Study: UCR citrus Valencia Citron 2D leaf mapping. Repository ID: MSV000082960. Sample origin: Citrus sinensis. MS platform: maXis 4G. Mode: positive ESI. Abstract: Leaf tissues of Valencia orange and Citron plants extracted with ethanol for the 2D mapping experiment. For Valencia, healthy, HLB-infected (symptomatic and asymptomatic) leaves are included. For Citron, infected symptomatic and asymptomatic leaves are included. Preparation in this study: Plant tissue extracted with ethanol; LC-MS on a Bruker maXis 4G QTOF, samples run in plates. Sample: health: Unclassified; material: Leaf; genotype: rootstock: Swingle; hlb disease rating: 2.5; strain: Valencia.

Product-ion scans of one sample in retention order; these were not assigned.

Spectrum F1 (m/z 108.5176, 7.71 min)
98.5124 / 1000; 87.0043 / 226; 96.0092 / 226; 105.5199 / 102; 98.0142 / 80

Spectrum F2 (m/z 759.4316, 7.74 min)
759.4276 / 1000; 465.2126 / 93; 466.2143 / 58; 535.2853 / 48; 504.5600 / 29; 558.3802 / 29; 536.2881 / 27; 740.9386 / 25; 537.2468 / 23; 159.1169 / 22; 171.1136 / 22; 259.0931 / 20; 584.8330 / 20; 639.7028 / 20; 120.8422 / 19; 247.1242 / 19; 321.2538 / 18; 275.0194 / 18; 392.1714 / 18; 422.2639 / 18; 523.2838 / 18; 716.1508 / 18; 507.9043 / 17; 426.2156 / 16; 690.3691 / 16; 756.4165 / 16; 566.2580 / 16; 263.1103 / 15

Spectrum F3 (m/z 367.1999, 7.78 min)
367.1966 / 1000; 365.1389 / 188; 98.9836 / 156; 255.0768 / 141; 331.1180 / 121; 276.9643 / 113; 211.1039 / 109; 296.1724 / 109; 297.0448 / 98; 350.3029 / 98; 114.1333 / 90; 300.1805 / 90; 164.9202 / 86; 332.9438 / 86; 343.0785 / 86; 152.0591 / 82; 323.0993 / 82; 338.8167 / 82; 298.0680 / 78; 116.9905 / 74; 293.1667 / 74; 317.9516 / 74; 273.0423 / 66; 304.1477 / 62; 323.8665 / 62; 339.1701 / 55; 331.9403 / 51; 237.8990 / 47

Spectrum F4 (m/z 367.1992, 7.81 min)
367.2023 / 1000; 98.9853 / 727; 365.1366 / 305; 124.9379 / 205; 99.9285 / 125; 100.9916 / 125; 244.9077 / 125; 255.0687 / 125; 123.1188 / 112; 206.9333 / 108; 291.1970 / 104; 81.0690 / 100; 285.1186 / 96; 304.8820 / 92; 186.8693 / 88; 112.0490 / 80; 231.1566 / 80; 349.2964 / 80; 343.8238 / 76; 275.1494 / 64; 190.9477 / 60; 200.0439 / 52

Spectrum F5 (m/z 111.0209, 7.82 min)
97.0096 / 1000; 87.0048 / 428; 96.0093 / 314; 106.0135 / 283; 109.0190 / 251; 99.0151 / 239; 107.0165 / 220; 83.0465 / 214; 105.9780 / 214; 94.1132 / 195; 90.0061 / 170; 88.0072 / 101

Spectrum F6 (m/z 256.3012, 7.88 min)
229.0490 / 1000; 256.3017 / 898; 201.0553 / 614; 217.0505 / 602; 205.0510 / 568; 231.0657 / 534; 227.0723 / 420; 189.0554 / 364; 162.1057 / 318; 243.0353 / 318; 219.1716 / 307; 226.0637 / 307; 215.0665 / 295; 181.0595 / 261; 184.9324 / 250; 171.1157 / 239; 174.0288 / 239; 195.0136 / 227; 243.0688 / 227; 203.0262 / 182; 168.0520 / 148; 250.9282 / 148

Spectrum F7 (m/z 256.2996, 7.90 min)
229.0526 / 1000; 205.0423 / 373; 171.0511 / 322; 217.0656 / 322; 245.0694 / 313; 202.7767 / 254; 194.0816 / 246; 227.0717 / 246; 238.9355 / 203; 216.0442 / 195; 243.0645 / 195; 202.0703 / 186; 215.9682 / 178; 142.0821 / 169; 188.1232 / 169; 254.2406 / 161; 215.0896 / 153; 231.0992 / 127; 244.0723 / 127; 155.0882 / 119

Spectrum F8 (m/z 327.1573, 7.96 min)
327.1553 / 1000; 297.1187 / 448; 239.0711 / 388; 285.1059 / 301; 271.0948 / 237; 211.0765 / 187; 163.0094 / 183; 159.1196 / 160; 241.0534 / 155; 272.1275 / 142; 307.1420 / 137; 266.2421 / 128; 285.0292 / 128; 203.0341 / 123; 239.0403 / 123; 306.1661 / 119; 155.0811 / 110; 185.0613 / 110; 280.9376 / 110; 306.8558 / 110; 256.0771 / 105; 210.0357 / 100; 307.2651 / 100; 320.0491 / 100; 228.0222 / 87; 253.0808 / 87; 272.0948 / 87; 302.0785 / 87

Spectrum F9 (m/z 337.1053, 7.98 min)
337.1023 / 1000; 335.2526 / 130; 163.0338 / 76; 296.2694 / 61; 335.2159 / 61; 229.0023 / 54; 179.0903 / 49; 319.2825 / 47; 333.9424 / 47; 111.1154 / 44; 257.2476 / 44; 304.8528 / 44; 175.1196 / 32; 271.1719 / 32; 276.0448 / 29

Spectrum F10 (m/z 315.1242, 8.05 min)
149.0597 / 1000; 150.0640 / 134; 313.1517 / 130; 272.8724 / 126; 288.0121 / 108; 279.2266 / 101; 233.9623 / 97; 248.8976 / 87; 290.8842 / 87; 173.0598 / 83; 221.1584 / 69; 291.1053 / 69; 291.9234 / 69; 298.9216 / 69; 229.0482 / 65; 257.0804 / 65; 284.9233 / 65; 274.8783 / 61; 313.2753 / 61; 179.1321 / 58; 250.8995 / 58; 201.0807 / 54; 201.1166 / 43

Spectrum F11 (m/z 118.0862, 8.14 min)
118.0864 / 1000; 116.9737 / 67

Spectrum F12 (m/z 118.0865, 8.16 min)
118.0861 / 1000; 76.9330 / 79

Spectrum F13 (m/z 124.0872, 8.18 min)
124.0874 / 1000; 102.9732 / 58

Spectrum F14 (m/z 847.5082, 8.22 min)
845.5031 / 1000; 523.4031 / 518; 524.3981 / 331; 313.2718 / 290; 808.0077 / 204; 845.4312 / 187; 211.1340 / 153; 847.5195 / 144; 535.2771 / 134; 429.2154 / 120; 551.2808 / 115; 675.9760 / 98; 710.1856 / 96; 81.0364 / 84; 845.9115 / 84; 621.5988 / 79; 393.9624 / 74; 709.4568 / 74; 662.1691 / 72; 257.2382 / 70; 327.9283 / 65; 398.8958 / 65; 761.9922 / 65; 800.9930 / 65; 175.1178 / 62; 826.8345 / 62; 175.0623 / 60; 304.1185 / 58

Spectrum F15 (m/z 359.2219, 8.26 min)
359.2186 / 1000; 298.0841 / 95; 281.2425 / 88; 295.0399 / 85; 153.0244 / 81; 226.9572 / 74; 218.2157 / 70; 341.1055 / 67; 227.0432 / 60; 355.2114 / 56; 313.9487 / 46; 300.1037 / 42

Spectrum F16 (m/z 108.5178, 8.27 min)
96.0098 / 1000; 87.0043 / 550; 94.9747 / 175; 105.0126 / 158

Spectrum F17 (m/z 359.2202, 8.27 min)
359.2202 / 1000; 231.1764 / 176; 327.2590 / 157; 256.9771 / 139; 199.9977 / 130; 95.0832 / 125; 323.2912 / 120; 231.9907 / 116; 217.1311 / 102; 261.8292 / 102; 220.9251 / 93; 352.9851 / 83; 356.9091 / 83; 261.3103 / 79; 277.2197 / 74; 150.9368 / 69; 286.8841 / 60; 321.0767 / 60; 326.8660 / 56; 333.8904 / 51

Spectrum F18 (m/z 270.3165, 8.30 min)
270.3139 / 1000; 80.9495 / 167; 228.9622 / 158; 210.9030 / 131; 130.0564 / 122; 243.0192 / 122; 83.0850 / 109; 212.9718 / 54

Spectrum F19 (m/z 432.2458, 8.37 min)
432.2473 / 1000; 367.1814 / 151; 421.7737 / 110; 287.1455 / 108; 349.1720 / 105; 335.1891 / 82; 420.8503 / 78; 182.2045 / 76; 330.9644 / 76; 336.9002 / 71; 336.2563 / 69; 91.0376 / 66; 107.0872 / 66; 365.1671 / 66; 269.1010 / 64; 334.1743 / 64; 381.7115 / 64; 430.2255 / 64; 212.1032 / 62; 387.1937 / 60; 401.2198 / 60; 273.0901 / 57; 421.2428 / 57; 309.8900 / 55; 95.0861 / 53; 191.0483 / 53; 213.0777 / 53; 219.0534 / 53

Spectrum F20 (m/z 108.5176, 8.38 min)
96.0091 / 1000; 87.0046 / 870; 98.0143 / 469; 77.9993 / 322; 97.0172 / 174; 95.0316 / 96

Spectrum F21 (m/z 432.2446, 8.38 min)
432.2465 / 1000; 349.1772 / 278; 367.1755 / 246; 385.1884 / 220; 229.0757 / 165; 365.1579 / 156; 363.9015 / 139; 379.0794 / 125; 368.1756 / 104; 430.2274 / 104; 336.0094 / 99; 359.8748 / 96; 177.1161 / 93; 203.0598 / 90; 235.0959 / 90; 335.2596 / 90; 421.7278 / 84; 305.1715 / 81; 369.1826 / 81; 393.8478 / 81; 123.9850 / 78; 127.1034 / 78; 391.3925 / 78; 283.1176 / 75; 404.7967 / 75; 408.9983 / 75; 249.1248 / 72; 127.0228 / 70

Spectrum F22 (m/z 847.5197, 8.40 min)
847.5208 / 1000; 843.4824 / 208; 808.0000 / 132; 845.4764 / 108; 335.2569 / 107; 531.3970 / 94; 569.2931 / 90; 844.4644 / 90; 270.3149 / 81; 845.5234 / 75; 675.8599 / 70; 349.2380 / 66; 147.1184 / 62; 628.4623 / 61; 336.2523 / 57; 521.2816 / 55; 844.9048 / 55; 166.1270 / 53; 175.9846 / 51; 217.1139 / 51; 317.9359 / 51; 352.2216 / 50; 489.3412 / 50; 777.9941 / 50; 490.3571 / 48; 577.2415 / 48; 127.0413 / 46; 150.0990 / 46

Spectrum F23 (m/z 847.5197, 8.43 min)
847.5164 / 1000; 844.4730 / 155; 569.2975 / 153; 807.9979 / 115; 843.4923 / 87; 285.1006 / 73; 640.7086 / 69; 365.8434 / 67; 716.7458 / 67; 335.2645 / 60; 243.0813 / 58; 530.3845 / 58; 261.2198 / 56; 517.8422 / 56; 535.2719 / 56; 843.4490 / 56; 215.9552 / 55; 159.1174 / 53; 310.9681 / 53; 490.3637 / 53; 328.1661 / 51; 629.4703 / 51; 255.0446 / 49; 291.1975 / 49; 489.3172 / 49; 682.6905 / 49; 175.0226 / 47; 275.1951 / 47

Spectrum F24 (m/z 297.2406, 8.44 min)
297.2396 / 1000; 204.9339 / 128; 229.0907 / 128; 258.2706 / 115; 198.0751 / 102; 257.8935 / 99; 281.2523 / 99; 238.9229 / 95; 140.1386 / 92; 261.2275 / 89; 214.1106 / 79; 249.9034 / 76; 107.9640 / 72; 295.2201 / 72; 187.9068 / 69; 250.8750 / 69; 268.9538 / 62; 231.0962 / 59; 273.9834 / 53; 232.8629 / 43

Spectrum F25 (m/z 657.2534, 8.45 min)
657.2567 / 1000; 597.2355 / 791; 598.2353 / 270; 599.2336 / 192; 441.1901 / 179; 468.1761 / 142; 569.2404 / 119; 570.2449 / 101; 469.1870 / 97; 496.1739 / 85; 598.1687 / 76; 629.2505 / 70; 571.2444 / 64; 655.3120 / 64; 597.1752 / 63; 443.1868 / 57; 495.1650 / 51; 467.1596 / 48; 470.1876 / 47; 429.1837 / 46; 471.1703 / 46; 481.1792 / 46; 426.1752 / 44; 600.2086 / 44; 439.1360 / 43; 572.2466 / 42; 495.1048 / 41; 500.1784 / 41

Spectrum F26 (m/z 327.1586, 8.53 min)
327.1573 / 1000; 239.0665 / 351; 297.1148 / 210; 260.1038 / 195; 217.0473 / 185; 255.0632 / 185; 259.0938 / 181; 241.0496 / 176; 175.0357 / 132; 314.0889 / 132; 209.1303 / 122; 231.0671 / 122; 271.0990 / 122; 193.0587 / 112; 289.2127 / 112; 240.0371 / 107; 283.0760 / 107; 246.9921 / 102; 293.0700 / 102; 155.0799 / 98; 213.0562 / 98; 215.0739 / 98; 219.8965 / 98; 229.0527 / 98; 199.0758 / 93; 197.0973 / 88; 226.0626 / 88; 241.0828 / 88

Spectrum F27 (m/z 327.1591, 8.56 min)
327.1564 / 1000; 239.0701 / 171; 203.0361 / 162; 271.0950 / 126; 255.0635 / 120; 285.1140 / 117; 211.0667 / 108; 229.0266 / 108; 307.2563 / 108; 160.9577 / 105; 273.1613 / 99; 319.9050 / 93; 279.7052 / 84; 284.0076 / 84; 241.0412 / 81; 299.1220 / 81; 217.0538 / 78; 287.3027 / 78; 144.9678 / 72; 168.0475 / 72; 271.0565 / 72; 172.0814 / 69; 194.9558 / 69; 234.0634 / 66; 295.1299 / 63; 304.9775 / 63; 95.0182 / 60; 317.2001 / 60

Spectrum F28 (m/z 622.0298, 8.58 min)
622.0289 / 1000; 605.2346 / 172; 539.9919 / 150; 545.2195 / 136; 573.2125 / 113; 448.2211 / 87; 413.9734 / 83; 546.2191 / 73; 544.3035 / 71; 267.9400 / 67; 589.0290 / 67; 445.1893 / 63; 491.2077 / 63; 405.3976 / 59; 160.9871 / 55; 164.9304 / 55; 595.2819 / 55; 366.9975 / 53; 393.2007 / 53; 455.9919 / 53; 355.8180 / 51; 560.0060 / 51; 620.4556 / 51; 209.9296 / 49; 372.2906 / 49; 433.9788 / 49; 200.9823 / 47; 260.9296 / 47

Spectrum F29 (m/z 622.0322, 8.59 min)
622.0303 / 1000; 545.2204 / 284; 605.2397 / 195; 619.4385 / 184; 573.2269 / 163; 606.2541 / 110; 564.2370 / 108; 158.1383 / 102; 500.1828 / 100; 473.1992 / 93; 499.2140 / 93; 446.9933 / 85; 432.1651 / 83; 530.2242 / 81; 546.2170 / 81; 490.1967 / 78; 448.2205 / 76; 458.2142 / 76; 474.2154 / 76; 558.4167 / 70; 602.2448 / 68; 574.1981 / 66; 351.9957 / 64; 573.1723 / 64; 241.9502 / 61; 381.0551 / 61; 534.9391 / 61; 82.0360 / 59

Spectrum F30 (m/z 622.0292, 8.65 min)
622.0281 / 1000; 605.2416 / 223; 88.9241 / 198; 245.9365 / 126; 345.2354 / 111; 282.9095 / 94; 566.5739 / 89; 476.1924 / 84; 558.0138 / 84; 78.0479 / 79; 248.9196 / 79; 187.9445 / 69; 461.1371 / 67; 558.1839 / 67; 583.3020 / 67; 200.9482 / 64; 505.7720 / 64; 573.9267 / 64; 585.1625 / 64; 205.1586 / 62; 475.9929 / 62; 536.2194 / 62; 374.9433 / 59; 410.8164 / 59; 515.7737 / 59; 98.9821 / 57; 248.0045 / 57; 330.9901 / 57

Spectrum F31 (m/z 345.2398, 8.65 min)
345.2419 / 1000; 137.0969 / 103; 195.0645 / 103; 242.0918 / 86; 321.8537 / 86; 257.9024 / 82; 214.9659 / 78; 163.0708 / 74; 279.8781 / 70; 97.1003 / 66; 301.1432 / 58

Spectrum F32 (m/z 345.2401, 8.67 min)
345.2416 / 1000; 288.8726 / 164; 163.0766 / 149; 281.2311 / 124; 310.0916 / 113; 97.0958 / 102; 260.1043 / 102; 305.1132 / 91; 327.2240 / 91; 182.0948 / 87; 268.8693 / 84; 327.2744 / 84; 213.0568 / 73; 219.1325 / 73; 309.2103 / 65; 259.1033 / 58; 233.0689 / 55; 172.9593 / 51

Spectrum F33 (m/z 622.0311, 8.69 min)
622.0219 / 1000; 619.4358 / 143; 468.3010 / 115; 540.0015 / 115; 371.1360 / 93; 443.8057 / 93; 455.9914 / 90; 571.2629 / 87; 214.9590 / 84; 567.2085 / 84; 433.9790 / 81; 394.9890 / 78; 604.0551 / 78; 212.1613 / 75; 461.1896 / 75; 560.9452 / 75; 427.1842 / 71; 432.7905 / 71; 579.4534 / 71; 210.0448 / 68; 232.9227 / 68; 370.9821 / 68; 452.9230 / 68; 536.0494 / 68; 589.5382 / 68; 148.1064 / 65; 276.9765 / 65; 135.1026 / 62

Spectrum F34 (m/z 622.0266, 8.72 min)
622.0298 / 1000; 619.4337 / 248; 620.4267 / 133; 540.0209 / 120; 417.2128 / 87; 441.0581 / 84; 461.1017 / 79; 324.1255 / 74; 202.1310 / 72; 329.9753 / 72; 349.9702 / 72; 512.8157 / 72; 571.0256 / 72; 199.0012 / 69; 415.9684 / 69; 556.0707 / 66; 232.8566 / 64; 351.9612 / 64; 359.2375 / 64; 460.7940 / 64; 545.1978 / 64; 147.1195 / 61; 286.9401 / 61; 253.1982 / 59; 462.8520 / 59; 540.3282 / 59; 245.9370 / 56; 432.7597 / 56

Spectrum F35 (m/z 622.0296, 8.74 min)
622.0282 / 1000; 619.4308 / 150; 393.9804 / 78; 483.2487 / 76; 79.0200 / 62; 620.4338 / 59; 297.9063 / 57; 248.9169 / 51; 233.0019 / 49; 313.2714 / 49; 295.1263 / 47; 572.9814 / 47; 197.1336 / 46; 395.9118 / 46; 194.9282 / 44; 290.9210 / 44; 139.1111 / 42; 218.0900 / 42; 477.5565 / 42; 494.2075 / 41; 403.0593 / 39; 476.0002 / 39; 620.4085 / 39; 405.1244 / 37; 506.9076 / 37; 186.9657 / 35; 336.0241 / 35; 401.2095 / 35

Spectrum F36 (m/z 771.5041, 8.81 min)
609.4536 / 1000; 771.5055 / 765; 610.4562 / 334; 611.4608 / 94; 591.4494 / 86; 197.1358 / 57; 517.4100 / 57; 157.1035 / 45; 753.5002 / 44; 159.1181 / 43

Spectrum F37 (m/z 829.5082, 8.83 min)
829.5085 / 1000; 317.2085 / 132; 495.2104 / 132; 113.1003 / 123; 536.2767 / 117; 535.2885 / 114; 186.1363 / 102; 602.0515 / 99; 539.2458 / 96; 607.3286 / 96; 825.9698 / 93; 133.1077 / 87; 504.5850 / 87; 238.9660 / 84; 404.7502 / 84; 610.2224 / 84; 156.0801 / 81; 373.1078 / 81; 401.1384 / 81; 532.3932 / 81; 610.4684 / 81; 333.2592 / 78; 573.4115 / 78; 613.3164 / 78; 250.8253 / 75; 592.4565 / 72; 383.1576 / 69; 135.1159 / 66

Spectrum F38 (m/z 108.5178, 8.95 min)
96.0097 / 1000; 105.0143 / 361; 87.0057 / 202; 98.9521 / 202

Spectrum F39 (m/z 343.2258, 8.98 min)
343.2229 / 1000; 143.9530 / 82; 163.1621 / 82; 318.1893 / 74; 125.0559 / 68; 327.2309 / 68; 112.9558 / 65; 299.1081 / 65; 308.9431 / 51; 341.2764 / 51; 245.1498 / 45

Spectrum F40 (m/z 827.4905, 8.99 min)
827.4933 / 1000; 825.9792 / 109; 536.2914 / 59; 273.1791 / 50; 535.2909 / 46; 275.1949 / 42; 533.2619 / 42; 373.1265 / 39; 264.8501 / 37; 316.1978 / 35; 785.7654 / 34; 598.2072 / 33; 625.4623 / 33; 644.4736 / 32; 687.2662 / 32; 413.8663 / 30; 145.1051 / 29; 333.2415 / 29; 335.2191 / 29; 758.4078 / 29; 146.1021 / 28; 532.3235 / 28; 594.0352 / 28; 663.4413 / 28; 714.6486 / 27; 504.3930 / 26; 529.3807 / 26; 219.1781 / 25

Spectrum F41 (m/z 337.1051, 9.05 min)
337.1052 / 1000; 174.0163 / 70; 256.9207 / 61; 161.0497 / 46; 209.0092 / 46; 333.9006 / 46; 255.8454 / 44; 197.0108 / 42; 245.9138 / 42; 262.9921 / 36; 329.9355 / 36; 296.9997 / 32; 282.9398 / 25

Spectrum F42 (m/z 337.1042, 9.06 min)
337.1006 / 1000; 304.1460 / 73; 317.6776 / 71; 102.9696 / 58; 174.9809 / 54; 107.9679 / 50; 311.0836 / 50; 305.1641 / 48; 301.1540 / 44; 317.1834 / 44; 189.9501 / 42; 231.0365 / 42; 296.7779 / 40; 311.9572 / 40; 267.8874 / 38; 315.7859 / 38; 289.8776 / 33; 318.8621 / 31; 299.8783 / 27

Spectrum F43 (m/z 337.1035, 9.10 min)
337.1043 / 1000; 275.1679 / 85; 218.8771 / 79; 229.1128 / 79; 241.1857 / 79; 215.0763 / 67; 226.9669 / 67; 142.1034 / 58; 225.0451 / 53; 287.8840 / 53; 265.0671 / 50; 290.9709 / 38; 321.3172 / 38; 143.0165 / 32

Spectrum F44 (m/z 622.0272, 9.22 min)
622.0287 / 1000; 547.2488 / 137; 475.2173 / 129; 289.9402 / 92; 478.0015 / 92; 540.0117 / 89; 324.0709 / 87; 579.7487 / 84; 329.0713 / 79; 469.7831 / 79; 291.9236 / 74; 247.9204 / 71; 275.0915 / 71; 394.8927 / 71; 574.2657 / 71; 350.2641 / 68; 439.0070 / 68; 475.9907 / 68; 566.1573 / 68; 281.0589 / 66; 485.1581 / 66; 548.2423 / 66; 193.1303 / 63; 243.9424 / 63; 246.9222 / 63; 287.9556 / 63; 352.9468 / 63; 427.0808 / 63

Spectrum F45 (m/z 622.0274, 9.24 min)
622.0284 / 1000; 549.2485 / 207; 593.2664 / 180; 539.9930 / 144; 521.2517 / 134; 547.2408 / 134; 519.2326 / 112; 459.2221 / 109; 501.2384 / 109; 434.2148 / 107; 476.2678 / 97; 433.1929 / 83; 475.2467 / 80; 313.2704 / 78; 574.3528 / 75; 393.9870 / 71; 446.2078 / 71; 475.2122 / 71; 402.9181 / 66; 448.2240 / 66; 522.2267 / 66; 213.1299 / 63; 365.1182 / 63; 310.8374 / 61; 419.1759 / 61; 462.2166 / 61; 576.2518 / 61; 256.0934 / 58

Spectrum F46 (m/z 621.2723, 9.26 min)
621.2750 / 1000; 593.2677 / 105; 447.2180 / 89; 519.2492 / 78; 549.2521 / 66; 461.2057 / 56; 433.2022 / 55; 547.2200 / 52; 519.2056 / 47; 446.2108 / 44; 434.2081 / 42; 247.9336 / 38; 594.2694 / 38; 521.2607 / 37; 493.2582 / 35; 577.2803 / 35; 558.0260 / 34; 95.0788 / 32; 289.0007 / 31; 419.1959 / 31; 503.1077 / 31; 545.7711 / 31; 418.2205 / 30; 491.3823 / 30; 523.3991 / 30; 608.9530 / 30; 218.0783 / 29; 454.2106 / 29

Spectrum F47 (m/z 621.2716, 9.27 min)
621.2700 / 1000; 547.2336 / 107; 475.2101 / 94; 461.1978 / 93; 447.2148 / 78; 521.2464 / 76; 520.2505 / 61; 446.2101 / 56; 593.2640 / 50; 540.0139 / 48; 404.1912 / 47; 431.2265 / 44; 549.2261 / 41; 522.2571 / 40; 431.1932 / 37; 548.2463 / 37; 379.1192 / 36; 447.1825 / 36; 493.2372 / 35; 419.1812 / 34; 550.2532 / 33; 455.9832 / 32; 474.2210 / 32; 505.6917 / 32; 519.2357 / 32; 561.8367 / 32; 309.1266 / 31; 473.2352 / 30

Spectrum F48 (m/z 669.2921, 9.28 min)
627.2855 / 1000; 669.2992 / 827; 609.2874 / 461; 610.2769 / 433; 628.2948 / 356; 599.2841 / 221; 599.3174 / 197; 261.1412 / 188; 511.2733 / 188; 508.2001 / 163; 273.1371 / 159; 628.2411 / 159; 539.2739 / 154; 567.2602 / 149; 642.0536 / 149; 483.2152 / 144; 550.7435 / 144; 349.1976 / 139; 555.2584 / 139; 295.2378 / 135; 550.2594 / 135; 367.1337 / 130; 455.2425 / 130; 411.2897 / 125; 637.3099 / 125; 211.0889 / 115; 221.1138 / 115; 235.8721 / 115

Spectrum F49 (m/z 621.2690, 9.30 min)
621.2762 / 1000; 245.9367 / 177; 415.7441 / 158; 475.2202 / 153; 475.2462 / 153; 411.9699 / 144; 472.1657 / 134; 595.2700 / 134; 133.0308 / 129; 281.0038 / 129; 393.9549 / 129; 181.0641 / 124; 230.9224 / 124; 445.2184 / 124; 494.2202 / 124; 531.0413 / 124; 562.2925 / 124; 592.1414 / 124; 558.0216 / 120; 163.1492 / 115; 275.1489 / 115; 443.2266 / 115; 502.2577 / 115; 580.5202 / 115; 219.8749 / 110; 593.2623 / 110; 123.0803 / 105; 237.0171 / 105

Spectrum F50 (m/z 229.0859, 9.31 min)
229.0842 / 1000; 175.0397 / 233; 213.0541 / 92; 185.0617 / 82; 204.9695 / 69; 211.0787 / 54; 159.0809 / 50; 214.0683 / 48; 181.9765 / 44; 201.0479 / 42; 143.0416 / 40; 186.0664 / 37; 103.0555 / 35; 185.0161 / 33; 102.0911 / 30; 163.9630 / 30; 212.0801 / 30; 121.9783 / 27; 131.0502 / 27; 206.8822 / 26; 199.0337 / 24; 144.0568 / 23; 155.0837 / 23; 172.0432 / 22; 159.0091 / 21; 186.9764 / 21; 181.9511 / 20; 187.0426 / 20

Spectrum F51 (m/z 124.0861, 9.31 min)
124.0887 / 1000; 83.0580 / 42; 92.9452 / 42; 116.0011 / 38
